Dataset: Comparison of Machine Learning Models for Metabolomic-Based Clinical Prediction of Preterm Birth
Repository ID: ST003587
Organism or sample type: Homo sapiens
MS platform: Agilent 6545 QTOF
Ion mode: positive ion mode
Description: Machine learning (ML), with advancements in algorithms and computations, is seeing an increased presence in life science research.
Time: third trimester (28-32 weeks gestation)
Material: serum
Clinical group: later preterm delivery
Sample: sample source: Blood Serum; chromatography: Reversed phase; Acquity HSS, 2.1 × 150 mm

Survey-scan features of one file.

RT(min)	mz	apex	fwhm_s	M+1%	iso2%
3.08	56.964	5.2e2	105	-	-
3.08	122.097	3.1e2	9	-	-
3.09	91.006	4.2e2	10	-	-
3.10	166.085	1.2e3	4	-	-
3.10	63.004	3.4e2	9	-	-
3.11	82.014	2.9e2	4	-	-
3.11	943.988	2.9e2	5	-	-
3.11	77.998	3.7e2	14	-	-
3.12	263.080	3.4e2	3	-	-
3.12	88.952	3.2e2	24	-	-
3.12	198.081	4.4e2	3	-	-
3.14	107.541	6.8e2	4	-	-
3.14	245.099	5.1e2	6	-	-
3.14	219.054	1.1e3	5	-	-
3.14	199.058	3.4e2	2	-	-
3.15	224.090	5.1e2	9	-	-
3.15	224.128	2.9e2	4	-	-
3.16	159.088	3.5e2	3	-	-
3.17	227.139	9.6e2	3	-	-
3.17	100.112	4.9e2	34	-	-
3.17	213.073	6.8e2	4	-	-
3.17	195.110	6.7e2	3	-	-
3.17	319.162	6.1e2	18	-	-
3.17	242.100	3.3e2	3	-	-
3.18	82.021	3.5e2	4	-	-
3.18	137.970	2.4e2	2	-	-
3.19	258.206	1.0e3	3	-	-
3.19	287.109	3.6e2	3	-	-
3.20	185.128	8.1e2	3	-	-
3.20	146.118	4.8e2	3	-	-
3.20	214.917	3.8e2	17	-	-
3.21	239.031	5.2e2	3	-	-
3.21	131.001	3.1e2	6	-	-
3.21	201.074	3.3e2	6	-	-
3.22	183.064	5.4e2	9	-	-
3.22	107.966	3.4e2	7	-	-
3.22	134.118	2.6e2	3	-	-
3.24	215.089	7.0e2	4	-	-
3.24	268.115	8.8e2	4	-	-
3.24	61.508	6.1e2	113	-	-
3.24	237.084	5.5e2	2	-	-
3.24	214.144	3.4e2	2	-	-
3.24	143.071	3.2e2	2	-	-
3.25	261.122	1.0e3	5	-	-
3.25	208.095	1.0e3	11	-	-
3.25	323.156	5.1e2	10	-	-
3.25	63.003	3.3e2	9	-	-
3.26	303.141	5.3e2	7	-	-
3.26	111.968	3.5e2	13	-	-
3.26	112.028	3.5e2	3	-	-
3.26	82.022	2.7e2	2	-	-
3.26	257.099	8.7e2	5	-	-
3.26	306.150	4.5e2	8	-	-
3.26	220.146	4.2e2	3	-	-
3.27	140.107	8.6e2	4	-	-
3.27	404.214	7.4e2	3	-	-
3.27	115.964	3.9e2	59	-	-
3.27	137.970	2.9e2	7	-	-
3.28	189.075	2.8e2	2	-	-
3.29	185.114	7.2e2	3	-	-
3.30	250.105	7.1e2	4	-	-
3.30	134.118	2.8e2	2	-	-
3.31	258.169	1.2e3	3	-	-
3.31	209.078	8.9e2	5	-	-
3.31	191.092	3.9e2	3	-	-
3.31	220.935	2.8e2	6	-	-
3.31	144.983	2.7e2	5	-	-
3.32	181.083	1.1e3	5	-	-
3.32	225.073	6.4e2	6	-	-
3.32	117.935	2.9e2	6	-	-
3.32	211.094	7.6e2	19	-	-
3.32	199.058	5.2e2	5	-	-
3.32	195.113	3.7e2	2	-	-
3.32	70.513	3.3e2	2	-	-
3.32	283.165	2.9e2	4	-	-
3.33	214.918	3.4e2	5	-	-
3.33	88.952	3.4e2	3	-	-
3.33	287.109	3.5e2	4	-	-
3.34	195.074	6.7e2	4	-	-
3.35	127.074	1.1e3	4	-	-
3.35	183.063	8.6e2	4	-	-
3.35	182.079	5.6e2	4	-	-
3.36	367.149	6.2e2	6	-	-
3.36	247.049	5.8e2	3	-	-
3.36	131.001	3.2e2	6	-	-
3.36	351.151	3.1e2	2	-	-
3.36	152.946	2.9e2	5	-	-
3.36	173.018	2.8e2	2	-	-
3.36	207.060	1.2e3	3	-	-
3.36	171.099	5.8e2	3	-	-
3.36	432.209	3.2e2	5	-	-
3.37	163.034	6.4e2	3	-	-
3.37	277.115	3.8e2	5	-	-
3.37	170.082	3.1e2	1	-	-
3.37	215.089	4.5e2	3	-	-
3.38	184.096	5.6e2	4	-	-
3.38	367.183	4.9e2	8	-	-
3.38	485.357	7.4e2	3	-	-
3.38	202.108	3.8e2	2	-	-
3.38	217.104	2.8e2	4	-	-
